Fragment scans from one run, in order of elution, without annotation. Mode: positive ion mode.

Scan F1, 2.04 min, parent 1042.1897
Peak m/z, Rel. Int.
532.3358, 100
1042.1803, 34
473.2619, 32
533.3407, 25
474.2683, 4
524.3693, 2

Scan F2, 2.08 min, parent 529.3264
Peak m/z, Rel. Int.
529.3342, 100
470.2657, 12
492.3470, 4
104.1099, 3
499.8103, 3
59.0652, 2
469.2823, 2
309.2184, 2
499.7787, 2
494.3379, 2
463.2142, 2
492.3231, 1
492.3700, 1
485.1936, 1
250.1767, 1
409.2550, 1
251.1221, 1
162.9496, 1

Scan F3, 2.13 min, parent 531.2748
Peak m/z, Rel. Int.
531.2722, 100
119.0858, 28
397.1996, 6
133.0647, 6
411.1819, 4
472.2856, 4
307.1165, 3
263.1269, 3
235.1489, 2
243.0976, 1
253.1555, 1
529.5873, 1
279.1204, 1
491.3630, 1
261.1064, 1
237.1629, 1

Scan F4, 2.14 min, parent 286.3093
Peak m/z, Rel. Int.
268.3022, 100
251.1963, 72
239.2399, 23
269.2479, 19
83.0891, 17
269.2079, 17
149.1307, 14
173.1286, 12
159.1234, 12
269.2284, 10
135.0838, 9
181.0192, 8
268.2554, 8
268.2685, 8
145.1025, 7
123.1157, 7
215.1754, 7
55.0641, 6

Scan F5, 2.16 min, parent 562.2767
Peak m/z, Rel. Int.
502.2610, 100
441.2075, 86
562.2776, 41
503.2566, 5
459.2059, 4
442.2131, 3
284.2973, 3
503.2326, 2
501.1701, 2
459.2378, 2
118.9235, 2

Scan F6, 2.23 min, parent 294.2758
Peak m/z, Rel. Int.
161.0960, 100
277.1807, 98
221.1134, 43
221.1256, 43
203.1034, 42
277.2271, 25
175.1168, 25
210.1228, 16
57.0722, 14
81.0676, 13
79.0614, 10
157.0483, 9
95.0898, 7
65.0453, 6
259.1716, 6
55.0611, 6
125.0958, 4
95.0829, 4

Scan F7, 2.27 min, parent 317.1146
Peak m/z, Rel. Int.
317.1165, 100
256.9635, 11
300.2573, 3
196.9173, 2
299.1870, 2
300.3001, 2
217.1137, 2
256.9857, 1

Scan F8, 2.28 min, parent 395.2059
Peak m/z, Rel. Int.
354.2272, 100
295.2009, 51
140.1432, 44
378.3249, 36
295.1841, 22
313.1842, 19
195.1276, 19
58.0674, 19
377.1908, 14
354.1950, 14
378.2601, 11
377.3375, 11
335.1807, 10
133.0824, 9
282.2714, 9
261.0473, 9
217.1678, 8
335.2880, 7

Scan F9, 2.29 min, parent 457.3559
Peak m/z, Rel. Int.
296.1970, 100
295.1942, 56
356.2226, 48
397.2487, 19
59.0632, 13
355.2186, 10
416.2464, 9
279.2147, 8
296.2232, 7
337.2175, 6
440.2687, 6
397.2999, 5
355.2000, 5
423.2427, 4
397.2711, 4
345.9366, 4
440.2980, 3
235.1005, 3

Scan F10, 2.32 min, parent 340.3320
Peak m/z, Rel. Int.
340.3350, 100
282.2771, 48
59.0629, 42
123.1136, 3
323.2775, 3
322.2716, 3
322.3502, 3
308.2458, 3
265.2541, 2
322.3034, 2
298.3193, 2
151.1471, 2
257.1007, 2
256.9638, 1
109.1042, 1
219.0153, 1

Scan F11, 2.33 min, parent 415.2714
Peak m/z, Rel. Int.
295.1942, 100
355.2088, 17
357.3597, 14
355.2228, 9
119.0879, 6
397.3094, 6
59.0610, 6
366.3144, 5
355.2549, 5
296.1892, 5
313.2069, 5
88.1111, 4
380.3493, 3
256.9638, 3
302.1467, 2

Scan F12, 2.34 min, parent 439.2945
Peak m/z, Rel. Int.
59.0624, 100
335.1867, 68
379.1980, 35
379.2545, 28
214.9465, 26
319.1827, 26
267.2763, 23
422.3381, 22
217.1539, 21
380.2406, 21
379.1404, 21
378.2066, 21
88.1093, 20
239.1432, 17
300.2715, 12
422.3671, 7
403.3569, 7
217.0551, 5

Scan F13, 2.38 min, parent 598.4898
Peak m/z, Rel. Int.
598.4896, 100
581.4595, 12
447.3736, 5
257.2460, 4
301.2723, 3
89.0620, 2
104.1089, 2
213.2222, 2
581.5033, 2
389.3185, 2
562.3254, 1
506.2948, 1
317.1208, 1
301.1381, 1
279.1884, 1
169.1987, 1
580.3833, 1
133.0894, 1

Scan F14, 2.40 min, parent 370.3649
Peak m/z, Rel. Int.
370.3674, 100
352.3607, 82
310.2979, 14
283.2867, 14
353.3157, 13
335.2818, 11
88.1130, 11
302.1510, 7
338.3037, 6
307.2967, 5
97.1002, 4
140.1397, 4
123.1115, 3
247.1853, 3
102.1269, 3
353.3409, 2

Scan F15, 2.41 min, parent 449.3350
Peak m/z, Rel. Int.
449.3373, 100
59.0628, 26
414.3465, 3
432.2674, 3
286.2503, 2
431.2541, 2
413.3272, 2
103.0396, 2
391.3287, 2
177.1258, 1

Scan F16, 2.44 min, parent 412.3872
Peak m/z, Rel. Int.
412.3846, 100
371.2285, 30
376.3137, 23
395.3047, 17
394.3875, 17
59.0656, 17
394.3658, 12
376.3419, 11
395.3738, 9
179.1117, 8
296.3018, 8
100.1160, 7
395.2581, 6
163.1158, 4
109.1033, 3
395.3999, 3
354.3254, 3
327.2175, 3

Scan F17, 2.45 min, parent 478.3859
Peak m/z, Rel. Int.
478.3855, 100
88.1132, 32
418.1947, 13
167.9882, 8
88.0796, 4
113.0977, 3
443.2643, 3
418.1659, 3

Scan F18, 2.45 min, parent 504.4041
Peak m/z, Rel. Int.
461.2617, 100
504.4039, 35
443.2510, 22
341.2990, 13
195.0034, 5
469.3508, 2
381.3047, 2

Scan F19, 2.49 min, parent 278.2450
Peak m/z, Rel. Int.
278.2466, 100
149.0239, 45
158.0117, 25
205.0836, 18
98.9763, 12
261.2495, 8
243.1219, 6
166.1313, 3
243.0760, 3
121.0379, 3
107.0725, 3
169.0925, 2
123.0846, 2
260.2031, 2
218.0329, 2
218.0620, 2
218.0891, 2
162.1009, 2

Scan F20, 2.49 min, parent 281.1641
Peak m/z, Rel. Int.
151.0285, 100
150.0267, 77
149.0228, 62
281.1657, 34
207.0906, 17
206.0879, 8
263.2339, 5
205.0850, 5
121.0298, 4
123.0343, 3
122.0317, 3
263.1645, 3

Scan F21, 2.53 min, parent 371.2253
Peak m/z, Rel. Int.
371.2244, 100
270.2802, 28
353.3553, 14
59.0640, 13
102.1287, 11
354.3716, 3
241.1828, 2
233.0846, 2
129.0505, 2
97.9726, 1
354.3499, 1
86.1073, 1
326.3097, 1
95.0846, 1

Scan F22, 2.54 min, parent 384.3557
Peak m/z, Rel. Int.
302.1451, 100
59.0630, 63
367.2657, 60
367.3323, 49
349.3149, 27
366.3327, 17
271.2929, 15
226.1731, 13
366.3807, 13
88.1147, 11
81.0687, 10
159.1200, 8
262.1945, 7
179.1687, 6
158.1041, 6
135.0838, 5
115.0895, 5
301.1544, 4

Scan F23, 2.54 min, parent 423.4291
Peak m/z, Rel. Int.
423.4298, 100
322.2130, 19
321.2054, 10
382.2269, 8
140.1433, 7
322.2308, 6
405.3344, 6
380.3734, 6
145.1064, 6
140.1525, 3
335.1782, 3
58.0675, 2
340.2296, 2
59.0647, 2
137.1009, 1

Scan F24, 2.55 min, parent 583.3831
Peak m/z, Rel. Int.
583.3873, 100
219.1742, 97
301.1383, 11
271.2795, 9
270.2791, 9
338.0423, 4
301.1477, 4

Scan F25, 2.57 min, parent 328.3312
Peak m/z, Rel. Int.
328.3316, 100
59.0631, 83
310.3103, 33
270.2773, 7
311.2978, 7
270.2897, 5
280.3019, 5
292.2994, 2
293.2834, 2
135.0896, 2

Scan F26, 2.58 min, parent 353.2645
Peak m/z, Rel. Int.
353.2619, 100
74.0997, 11
147.0833, 8
336.3131, 5
271.1094, 4
189.1258, 3
149.0602, 3
336.2839, 2
135.0868, 2
175.1018, 2
84.0789, 1
335.2972, 1
270.1168, 1
175.1140, 1
107.0544, 1

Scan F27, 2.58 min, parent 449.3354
Peak m/z, Rel. Int.
449.3379, 100
59.0631, 31
389.3308, 7
327.2321, 4
88.1156, 3

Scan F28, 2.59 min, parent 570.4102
Peak m/z, Rel. Int.
301.1392, 100
292.2566, 8
300.3193, 4
371.2184, 3
301.3333, 3
292.2696, 3
252.2405, 3
503.4560, 3

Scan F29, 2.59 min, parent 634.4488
Peak m/z, Rel. Int.
634.4450, 100
493.3987, 26
617.4223, 16
616.4111, 13
493.3672, 7
616.3685, 4
356.3887, 4
617.4470, 4
295.1530, 4
514.2429, 2
339.2827, 2
109.1021, 1

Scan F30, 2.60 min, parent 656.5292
Peak m/z, Rel. Int.
639.3110, 100
656.5280, 97
583.2484, 28
301.2751, 5
639.5145, 5
639.4882, 5
527.1841, 4
582.2412, 4
638.3078, 3
582.2711, 3
527.2066, 3
213.2191, 3
447.3723, 2

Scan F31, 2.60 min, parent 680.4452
Peak m/z, Rel. Int.
680.4397, 100
663.4521, 20
495.3990, 13
184.0741, 10
662.3918, 3
551.3381, 3
495.2576, 3
607.3841, 3
662.4336, 2
607.4106, 2
662.3640, 1
124.9987, 1
620.2834, 1
564.4087, 1
495.2735, 1
242.1422, 1
383.1367, 1

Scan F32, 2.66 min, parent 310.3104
Peak m/z, Rel. Int.
310.3101, 100
293.1767, 20
149.0257, 6
237.1067, 5
88.1170, 5
293.2001, 4
205.0846, 4
292.3100, 3
280.3017, 3
292.2979, 3
69.0735, 3
57.0748, 2
292.2672, 2
279.1605, 2
265.1721, 2
97.1077, 2
228.2389, 2
265.1858, 2

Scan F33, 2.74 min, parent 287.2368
Peak m/z, Rel. Int.
270.2819, 100
287.2407, 91
270.2147, 27
149.0972, 17
135.0806, 17
203.1378, 16
107.0461, 10
245.1467, 9
252.2012, 8
234.1956, 7
128.9510, 6
269.1942, 6
101.0313, 5
227.1420, 5
95.0821, 5
175.1090, 4
270.1410, 4
252.2617, 4

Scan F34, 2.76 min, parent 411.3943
Peak m/z, Rel. Int.
411.3919, 100
59.0625, 26
310.2275, 7
394.2870, 6
393.3725, 4
370.2386, 4
375.3552, 3
91.0538, 2
102.1295, 1
137.1323, 1
109.1050, 1
327.0699, 1
301.1495, 1
57.0710, 1
217.0513, 1
140.1478, 1
132.1382, 1

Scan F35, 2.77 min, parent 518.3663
Peak m/z, Rel. Int.
381.3002, 100
159.0671, 76
441.3133, 71
501.3259, 20
483.3645, 19
313.2670, 16
265.2494, 15
500.3491, 9
441.3384, 8
59.0661, 5
307.2559, 5
295.1966, 5
125.1012, 3
459.2604, 3
245.1379, 2
59.0628, 2

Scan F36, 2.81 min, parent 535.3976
Peak m/z, Rel. Int.
257.3026, 100
256.2983, 97
535.3995, 44
526.8929, 5
394.3427, 5
256.9670, 4
526.8698, 2
177.1102, 2

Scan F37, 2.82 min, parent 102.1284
Peak m/z, Rel. Int.
102.1284, 100
60.0472, 86
60.0842, 26

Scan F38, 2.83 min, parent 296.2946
Peak m/z, Rel. Int.
149.0233, 100
296.2948, 51
205.0848, 18
279.1583, 18
121.0288, 4

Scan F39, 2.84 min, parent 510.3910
Peak m/z, Rel. Int.
510.3855, 100
449.2408, 23
184.0723, 7
104.1071, 5
167.9782, 4
493.4049, 2
256.2911, 1
508.7547, 1
467.2531, 1
492.3683, 1
492.3433, 1
450.2796, 1
508.6926, 1
125.0075, 1
124.9387, 1
86.0974, 1
166.0634, 1
508.7220, 1

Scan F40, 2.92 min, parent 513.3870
Peak m/z, Rel. Int.
513.3916, 100
504.8763, 49
240.2297, 28
256.2992, 19
177.1144, 13
257.3048, 13
496.3831, 11
452.2644, 10
133.0839, 10
453.2083, 7
89.0603, 7
379.1824, 6
59.0639, 5
59.0670, 4
505.3738, 4
495.2648, 4
495.3810, 4
453.2275, 4

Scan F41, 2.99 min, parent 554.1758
Peak m/z, Rel. Int.
371.1015, 100
355.0693, 61
554.1752, 39
223.0639, 20
281.0510, 19
267.0002, 14
537.4362, 12
537.1558, 12
207.0313, 8
297.0807, 5
519.1369, 5
256.2984, 4
445.1265, 3
429.0893, 2
341.0184, 2

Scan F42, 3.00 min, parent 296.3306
Peak m/z, Rel. Int.
149.0233, 100
296.3305, 25
279.1604, 21
205.0856, 17
121.0293, 3

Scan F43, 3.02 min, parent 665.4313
Peak m/z, Rel. Int.
656.9199, 100
665.4274, 100
593.8461, 7
291.2247, 3
657.4127, 3
184.0696, 3
209.1183, 2
605.4446, 2
317.2547, 2

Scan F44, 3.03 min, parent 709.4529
Peak m/z, Rel. Int.
709.4591, 100
700.9377, 91
701.4428, 12
291.2348, 6
524.4519, 4
256.2857, 4
247.2056, 4
637.8535, 3
335.2715, 3
256.3086, 3
322.9099, 3
691.4888, 3
691.4443, 3
674.4109, 3
594.5283, 2
175.0915, 2
707.1973, 2
649.2215, 2

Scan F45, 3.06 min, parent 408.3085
Peak m/z, Rel. Int.
408.3074, 100
250.1761, 71
149.0232, 70
391.2871, 57
221.1746, 50
266.1726, 28
362.3075, 20
279.1599, 17
391.3394, 16
406.2905, 13
167.0359, 13
195.1226, 10
192.1380, 7
81.0210, 6
94.0270, 5
248.1605, 5
88.1110, 5
150.0890, 5

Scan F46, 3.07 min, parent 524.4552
Peak m/z, Rel. Int.
524.4495, 100
507.4249, 37
315.2905, 10
257.2495, 9
339.2900, 7
184.0761, 5
89.0604, 3
256.2967, 3
131.1084, 2
85.1039, 2
242.2863, 2
464.2918, 2
242.2782, 2
285.2680, 2
506.3526, 1
213.2166, 1
57.0734, 1
71.0869, 1

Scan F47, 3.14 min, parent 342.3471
Peak m/z, Rel. Int.
301.1405, 100
324.3620, 42
325.3068, 5
59.0633, 3

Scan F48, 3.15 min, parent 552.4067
Peak m/z, Rel. Int.
184.0734, 100
476.2309, 48
534.4200, 18
494.2592, 16
367.2829, 15
517.3370, 12
494.3981, 12
494.2380, 12
59.0598, 9
256.2966, 9
534.3929, 6
534.3766, 3
492.1864, 3
104.1097, 3
86.0956, 2

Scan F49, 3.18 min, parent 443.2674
Peak m/z, Rel. Int.
443.2673, 100
309.2071, 87
323.2253, 36
383.2443, 21
327.2321, 4
341.2340, 4
383.2872, 2
365.2418, 2

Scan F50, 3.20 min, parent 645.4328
Peak m/z, Rel. Int.
301.1411, 100
645.4356, 29
367.2829, 12

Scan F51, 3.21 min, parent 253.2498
Peak m/z, Rel. Int.
236.1754, 100
211.1222, 81
67.0567, 61
83.0867, 59
81.0720, 50
169.1180, 48
95.0829, 45
236.1676, 43
57.0714, 35
152.0477, 23
97.1037, 9

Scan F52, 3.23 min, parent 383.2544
Peak m/z, Rel. Int.
383.2566, 100
323.2239, 73
301.1414, 48
366.3442, 6
309.2067, 4
324.2273, 4
211.1847, 3
81.0708, 2
247.2475, 2
294.2856, 2
119.0766, 2
95.0887, 2
185.1446, 1
143.0809, 1

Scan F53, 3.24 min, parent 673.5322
Peak m/z, Rel. Int.
329.2422, 100
673.5299, 93
367.2806, 19
389.2596, 7
283.3234, 2

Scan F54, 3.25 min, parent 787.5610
Peak m/z, Rel. Int.
787.5676, 100
443.2664, 59
727.5338, 29
309.2079, 16
727.5591, 8
653.5117, 5
635.4949, 3
383.2545, 2
667.4952, 2
443.3039, 2
503.1850, 2
705.4881, 1
653.4826, 1

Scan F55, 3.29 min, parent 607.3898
Peak m/z, Rel. Int.
607.3873, 100
301.1398, 40
547.2473, 38
329.2369, 16
270.3077, 14
323.2174, 7
217.1069, 7
329.1553, 7
329.3392, 7
328.3297, 7
312.3299, 6
598.8683, 5
262.9882, 5
563.2736, 5
547.3454, 5
525.3281, 5
547.2773, 5
517.2347, 4

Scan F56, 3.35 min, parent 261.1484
Peak m/z, Rel. Int.
98.9748, 100
99.9785, 52
226.1504, 23
160.0005, 19
158.9986, 19
201.0292, 14
201.0732, 14
160.0371, 13
178.1016, 7

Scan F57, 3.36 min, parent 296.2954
Peak m/z, Rel. Int.
149.0234, 100
296.2937, 33
205.0858, 18
279.1600, 18
121.0286, 4

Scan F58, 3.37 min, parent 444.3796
Peak m/z, Rel. Int.
444.3848, 100
59.0627, 19
324.2383, 17
427.3786, 14
185.1168, 12
384.2503, 10
310.2135, 10
395.3564, 8
367.3094, 6
175.0090, 4
324.2180, 3
74.1037, 2
315.2598, 2

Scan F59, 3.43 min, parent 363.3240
Peak m/z, Rel. Int.
363.3222, 100
251.1978, 30
209.1506, 10
149.0227, 4
251.0395, 3
328.2914, 3
346.2759, 3
302.9691, 2
346.3125, 2
127.0753, 1
247.1305, 1
139.0737, 1
310.2487, 1
346.1967, 1
322.2386, 1
307.1761, 1
149.0382, 1
57.0714, 1

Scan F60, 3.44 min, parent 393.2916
Peak m/z, Rel. Int.
393.2933, 100
150.0266, 57
149.0238, 54
151.0278, 28
376.2591, 21
281.1605, 8
168.0370, 6
280.1603, 6
167.0343, 5
279.1603, 5
169.0393, 5
71.0865, 3
121.0259, 3
263.1568, 2
256.2606, 2
113.1321, 2
310.1518, 1
169.0521, 1

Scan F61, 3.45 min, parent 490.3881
Peak m/z, Rel. Int.
100.1121, 100
455.3327, 17
473.3235, 12
88.1121, 5

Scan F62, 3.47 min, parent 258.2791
Peak m/z, Rel. Int.
258.2792, 100
216.1348, 16
98.9751, 14
174.1327, 10
241.1768, 9
157.0231, 7
173.1263, 6
241.1155, 6
223.1621, 6
181.1272, 5
57.0743, 4
198.1587, 4
89.0340, 4
88.1108, 4
136.9197, 3
131.0822, 3
88.1194, 3
158.0116, 2

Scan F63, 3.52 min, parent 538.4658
Peak m/z, Rel. Int.
538.4667, 100
521.4337, 41
329.3004, 11
397.3489, 8
271.2604, 5
397.3202, 5
387.3438, 4
298.3157, 4
85.1045, 2
285.2791, 2
175.1302, 2
520.3502, 2
213.2297, 2
87.0829, 2
117.0955, 2
478.2510, 2
169.2018, 1
89.0617, 1

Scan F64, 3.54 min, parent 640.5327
Peak m/z, Rel. Int.
640.5361, 100
623.5122, 12
298.3099, 11
270.3148, 7
285.2775, 4
315.2825, 4
373.3356, 3
623.4391, 2
638.5018, 2
257.2675, 2
257.2399, 1
329.3047, 1
343.3858, 1
257.2530, 1
131.1060, 1
177.1120, 1
89.0616, 1
580.3057, 1

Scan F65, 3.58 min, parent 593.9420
Peak m/z, Rel. Int.
296.3310, 100
593.9409, 45
298.3086, 12
585.4314, 10
284.2966, 4
133.0858, 2

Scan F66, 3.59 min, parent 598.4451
Peak m/z, Rel. Int.
301.1414, 100
598.4471, 30
299.3152, 14
300.3156, 12
320.2927, 7
298.3107, 5
301.3188, 4

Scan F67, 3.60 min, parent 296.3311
Peak m/z, Rel. Int.
296.3320, 100
149.0235, 97
279.1593, 17
205.0861, 16
121.0297, 3

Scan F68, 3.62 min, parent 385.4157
Peak m/z, Rel. Int.
88.1132, 100
385.4141, 48
298.3082, 17
367.3670, 4
367.3307, 2

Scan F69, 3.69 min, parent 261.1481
Peak m/z, Rel. Int.
98.9799, 100
158.9912, 67
99.9782, 43
205.1481, 31
201.0287, 30
107.0512, 22
98.9719, 21
201.0597, 20
88.1151, 13
226.1404, 11
160.0349, 9
159.0312, 9

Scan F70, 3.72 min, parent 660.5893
Peak m/z, Rel. Int.
270.3152, 100
660.5973, 50
270.2808, 30
539.2850, 11
391.2814, 11
301.1452, 8
149.0275, 5
643.5069, 5
497.3953, 3
298.3443, 2
279.1618, 2

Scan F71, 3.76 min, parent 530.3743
Peak m/z, Rel. Int.
530.3749, 100
473.9087, 9
140.1450, 9
74.0987, 6
474.4272, 4
513.3789, 3
58.0691, 3
489.2459, 3
473.9274, 3
257.2587, 2
457.2857, 2
413.2833, 2
256.2545, 2
418.3412, 2
512.3615, 2
401.2132, 1
513.3358, 1
495.3794, 1

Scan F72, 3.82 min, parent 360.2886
Peak m/z, Rel. Int.
163.0763, 100
301.1425, 44
343.1624, 27
302.1502, 25
214.9534, 19
105.0354, 12
149.0604, 10
133.1039, 8
343.1064, 7
343.2632, 7
117.0682, 5
174.9723, 5
325.1294, 4
77.0403, 3
147.0784, 3
137.1326, 3
123.0733, 3
342.3016, 2

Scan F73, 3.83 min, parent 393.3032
Peak m/z, Rel. Int.
149.0235, 100
150.0262, 89
151.0282, 49
281.1682, 16
167.0331, 14
280.1653, 12
168.0382, 11
169.0355, 9
376.2509, 7
263.1589, 4
71.0891, 4
113.1336, 4
72.0892, 4
57.0725, 3
122.0297, 3
151.0504, 2
376.2745, 2
262.1629, 2

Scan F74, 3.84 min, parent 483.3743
Peak m/z, Rel. Int.
483.3792, 100
474.8627, 39
371.3098, 13
133.0845, 10
155.0986, 9
466.3127, 8
466.3859, 7
465.4649, 7
340.2019, 5
448.3793, 5
340.2209, 4
466.3554, 3
102.1248, 3
177.1072, 3
89.0560, 2
88.1119, 2
459.2638, 2
85.0994, 1

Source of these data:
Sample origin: Mus musculus
Run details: treatment: control diet; material: dorsal root ganglia; time: 16 weeks of age; strain: C57BL/6
Data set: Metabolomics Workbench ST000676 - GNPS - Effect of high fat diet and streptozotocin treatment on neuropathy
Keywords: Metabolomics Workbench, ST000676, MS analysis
